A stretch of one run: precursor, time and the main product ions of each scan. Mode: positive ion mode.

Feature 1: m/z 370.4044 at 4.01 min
peak 57.0470 9; peak 68.9340 9; peak 72.9320 7; peak 91.1161 9; peak 99.0460 8; peak 149.0400 87; peak 149.9730 45; peak 167.0360 81; peak 168.0940 45; peak 282.0621 22; peak 283.8590 8; peak 299.0370 51; peak 299.9840 100; peak 327.9630 20

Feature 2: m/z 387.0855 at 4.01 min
peak 90.9830 23; peak 149.1380 38; peak 151.0141 20; peak 161.8381 22; peak 217.9350 20; peak 223.0470 55; peak 224.9760 69; peak 226.0720 27; peak 227.0260 100; peak 229.0060 22; peak 239.0090 31; peak 241.1050 52; peak 297.0751 21; peak 301.0731 20

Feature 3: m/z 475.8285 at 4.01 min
peak 72.9800 15; peak 91.0171 8; peak 149.0401 55; peak 167.0511 47; peak 221.0350 72; peak 225.0390 100; peak 226.9910 12; peak 239.0661 93; peak 281.0830 11; peak 295.0540 86; peak 299.0580 73; peak 313.1220 15; peak 355.0130 12; peak 369.1040 85

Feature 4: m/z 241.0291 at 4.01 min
peak 54.9940 80; peak 56.9541 100; peak 69.0331 59; peak 70.9061 64; peak 83.0160 70; peak 84.9830 46; peak 86.0701 44; peak 95.0841 46; peak 105.0810 61; peak 109.0080 87; peak 159.1590 69; peak 196.9530 57; peak 213.1690 55; peak 223.1510 67

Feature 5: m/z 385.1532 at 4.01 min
peak 91.0250 23; peak 148.9820 24; peak 166.9760 28; peak 222.8690 18; peak 223.1810 19; peak 224.8980 38; peak 225.2191 24; peak 225.8980 22; peak 227.0720 100; peak 239.1470 22; peak 241.0490 58; peak 245.9300 20; peak 298.0490 23; peak 301.0531 49

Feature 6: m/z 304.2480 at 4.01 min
peak 54.9480 4; peak 68.9771 36; peak 71.0010 6; peak 80.9251 4; peak 88.0910 4; peak 99.0840 11; peak 111.1200 100; peak 113.0300 12; peak 142.9921 4; peak 199.1460 11; peak 215.2470 12; peak 227.0841 4; peak 287.0650 5

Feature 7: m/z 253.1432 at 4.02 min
peak 57.0160 56; peak 69.0360 26; peak 81.0420 20; peak 95.0980 33; peak 97.0640 25; peak 98.9761 86; peak 106.9960 20; peak 113.0730 20; peak 137.0790 25; peak 140.9760 63; peak 150.9551 17; peak 178.9740 30; peak 197.1380 100; peak 235.0940 17

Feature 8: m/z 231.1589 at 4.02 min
peak 56.9250 62; peak 66.9551 41; peak 68.9600 42; peak 97.0600 57; peak 119.0190 40; peak 120.9730 47; peak 146.9991 64; peak 156.8450 53; peak 158.9960 39; peak 160.9660 42; peak 166.8051 45; peak 175.1661 48; peak 185.0230 100; peak 213.1160 53

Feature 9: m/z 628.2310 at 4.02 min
peak 148.9451 31; peak 150.9551 38; peak 221.1050 35; peak 222.1051 42; peak 225.0251 65; peak 226.8911 97; peak 239.0611 85; peak 241.1180 100; peak 241.9471 38; peak 243.3030 40; peak 294.8800 32; peak 297.1350 59; peak 300.9331 47; peak 301.7291 37

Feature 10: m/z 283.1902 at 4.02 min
peak 54.9040 10; peak 88.0480 37; peak 142.0350 100

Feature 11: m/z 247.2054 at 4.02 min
peak 68.9821 45; peak 100.0830 41; peak 107.0041 31; peak 109.0030 43; peak 115.0620 52; peak 118.9900 39; peak 149.0700 42; peak 163.0031 27; peak 177.0240 53; peak 189.0441 28; peak 219.0480 40; peak 223.8420 28; peak 224.2140 100; peak 229.0231 73

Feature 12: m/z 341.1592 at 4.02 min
peak 56.9940 17; peak 69.9060 7; peak 71.0810 11; peak 73.0531 100; peak 74.0100 30; peak 74.9000 9; peak 85.0020 11; peak 90.9501 66; peak 91.9600 24; peak 98.9970 65; peak 100.0360 27; peak 313.9281 7; peak 325.7720 12; peak 326.1300 16

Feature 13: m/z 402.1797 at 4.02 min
peak 56.9520 24; peak 71.0160 100; peak 91.0721 29; peak 149.0710 46; peak 223.0781 25; peak 225.9980 28; peak 227.0420 62; peak 228.0020 35; peak 239.0470 39; peak 241.1970 30; peak 242.1731 29; peak 298.1450 59; peak 301.9040 39; peak 387.1920 27

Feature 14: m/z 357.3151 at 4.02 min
peak 57.0730 27; peak 69.0710 24; peak 70.9900 25; peak 72.9800 83; peak 83.1171 20; peak 91.0030 100; peak 99.0511 35; peak 250.0640 20; peak 283.2960 31; peak 284.7581 24; peak 285.8421 25; peak 286.9710 94; peak 321.1750 24; peak 339.2260 29

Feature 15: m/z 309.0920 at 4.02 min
peak 56.9240 11; peak 58.9340 100; peak 117.0040 8; peak 122.9740 16; peak 160.9991 5; peak 212.9920 5; peak 291.1550 4; peak 309.0911 34

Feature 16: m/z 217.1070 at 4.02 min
peak 77.0400 15; peak 95.0161 100; peak 105.0920 17; peak 140.9301 35

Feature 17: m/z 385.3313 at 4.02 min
peak 73.0350 16; peak 91.0620 17; peak 99.0181 29; peak 102.1130 9; peak 148.9951 21; peak 166.9980 20; peak 221.0560 34; peak 224.9960 100; peak 227.0020 17; peak 238.9760 47; peak 295.2220 12; peak 299.0121 21; peak 313.1610 9; peak 335.1940 10

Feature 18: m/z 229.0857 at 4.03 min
peak 54.9550 7; peak 69.0311 19; peak 88.1230 8; peak 100.0920 100; peak 107.9770 25; peak 114.0800 9; peak 115.0760 9

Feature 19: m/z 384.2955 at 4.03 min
peak 56.9450 26; peak 58.9850 100; peak 70.9530 13; peak 101.8600 8; peak 115.1100 9; peak 174.9090 14; peak 215.9331 7; peak 234.0980 10; peak 241.8710 25; peak 242.9701 15; peak 260.1790 7; peak 261.1500 13; peak 313.2391 14; peak 336.3940 15

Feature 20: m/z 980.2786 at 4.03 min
peak 80.8930 20; peak 166.9520 20; peak 228.2110 16; peak 262.9110 17; peak 299.0370 66; peak 359.1510 100; peak 428.9570 26; peak 588.5180 16; peak 601.8071 18; peak 609.2620 16; peak 655.4530 17; peak 702.2040 25; peak 794.2690 16; peak 951.8790 19

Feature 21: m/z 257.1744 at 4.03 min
peak 54.9250 23; peak 56.9860 54; peak 70.9501 26; peak 80.9980 28; peak 95.1190 38; peak 98.9491 33; peak 108.0130 100; peak 109.1141 24; peak 123.0871 23; peak 136.0780 35; peak 141.9590 53; peak 143.0341 24; peak 215.0180 21; peak 239.1371 20

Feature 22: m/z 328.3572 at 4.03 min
peak 57.0010 13; peak 71.0980 5; peak 72.9810 12; peak 94.9220 5; peak 99.0140 15; peak 110.9070 14; peak 114.9471 7; peak 123.0810 9; peak 221.1200 66; peak 223.2561 5; peak 225.0110 40; peak 227.1011 11; peak 234.0330 10; peak 239.0040 100

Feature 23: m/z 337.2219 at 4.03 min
peak 59.0010 66; peak 68.9240 25; peak 71.0281 29; peak 80.8831 32; peak 87.0641 100; peak 94.9351 45; peak 121.0470 33; peak 123.1250 73; peak 128.0891 29; peak 135.1081 31; peak 225.0510 22; peak 241.1630 41; peak 308.7740 42; peak 319.3690 32

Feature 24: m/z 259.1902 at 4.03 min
peak 86.0210 71; peak 100.0331 47; peak 109.0520 85; peak 111.0050 65; peak 122.9800 54; peak 131.0031 41; peak 138.9030 40; peak 159.8440 64; peak 167.8221 49; peak 197.0591 100; peak 214.1780 41; peak 215.9660 61; peak 233.7720 45; peak 242.1610 76

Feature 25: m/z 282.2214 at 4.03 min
peak 56.8980 66; peak 58.9470 42; peak 71.0651 36; peak 72.9471 95; peak 108.9470 54; peak 120.9931 38; peak 151.0050 37; peak 196.8451 89; peak 198.0340 36; peak 200.1470 39; peak 240.1031 44; peak 241.1550 50; peak 264.0430 58; peak 267.8201 100

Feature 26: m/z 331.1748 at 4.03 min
peak 81.0240 6; peak 90.9971 7; peak 99.0220 100; peak 108.0350 38; peak 149.1131 7; peak 161.1140 5; peak 176.8801 8; peak 214.9381 5; peak 228.8890 14; peak 237.9340 6; peak 270.8370 5; peak 271.2040 6; peak 313.1360 4

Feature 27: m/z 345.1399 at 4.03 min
peak 85.0751 21; peak 102.0090 28; peak 121.0150 14; peak 125.0330 11; peak 163.0511 14; peak 177.0661 14; peak 204.0570 13; peak 215.0090 13; peak 222.0440 100; peak 237.0181 10; peak 273.2251 11; peak 285.1860 20; peak 327.0900 14; peak 328.1950 28

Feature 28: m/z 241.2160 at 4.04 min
peak 54.9990 63; peak 56.9311 100; peak 69.0160 75; peak 70.9550 44; peak 83.0530 67; peak 85.1060 40; peak 105.0760 46; peak 109.0480 47; peak 111.1091 46; peak 114.0661 54; peak 156.9390 44; peak 158.9780 41; peak 197.0420 52; peak 223.2180 73

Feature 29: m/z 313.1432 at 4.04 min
peak 54.9330 67; peak 57.0381 38; peak 68.9940 23; peak 71.0070 33; peak 81.0460 57; peak 91.0281 69; peak 92.0770 37; peak 121.1131 51; peak 139.0491 100; peak 148.9870 59; peak 185.0570 25; peak 203.0600 58; peak 225.9600 26; peak 226.2860 37

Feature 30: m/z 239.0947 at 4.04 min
peak 56.9200 32; peak 72.9701 46; peak 73.9781 18; peak 85.0061 23; peak 88.0611 20; peak 90.9830 23; peak 99.0240 38; peak 105.0110 23; peak 124.1131 21; peak 156.1930 19; peak 158.0440 25; peak 166.0780 18; peak 183.1231 19; peak 222.0040 100

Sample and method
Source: Homo sapiens
Mass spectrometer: Orbitrap Eclipse
Study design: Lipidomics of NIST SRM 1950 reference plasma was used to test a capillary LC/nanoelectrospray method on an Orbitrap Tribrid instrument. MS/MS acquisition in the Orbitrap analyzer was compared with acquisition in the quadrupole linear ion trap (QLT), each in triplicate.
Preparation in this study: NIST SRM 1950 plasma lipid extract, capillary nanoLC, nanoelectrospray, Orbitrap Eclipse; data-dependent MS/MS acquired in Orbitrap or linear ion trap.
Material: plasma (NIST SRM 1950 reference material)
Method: MS/MS in quadrupole linear ion trap
Project: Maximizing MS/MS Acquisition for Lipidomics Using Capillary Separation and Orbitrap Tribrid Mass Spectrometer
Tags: lipidomics, nanoLC, tribrid instrument
MassIVE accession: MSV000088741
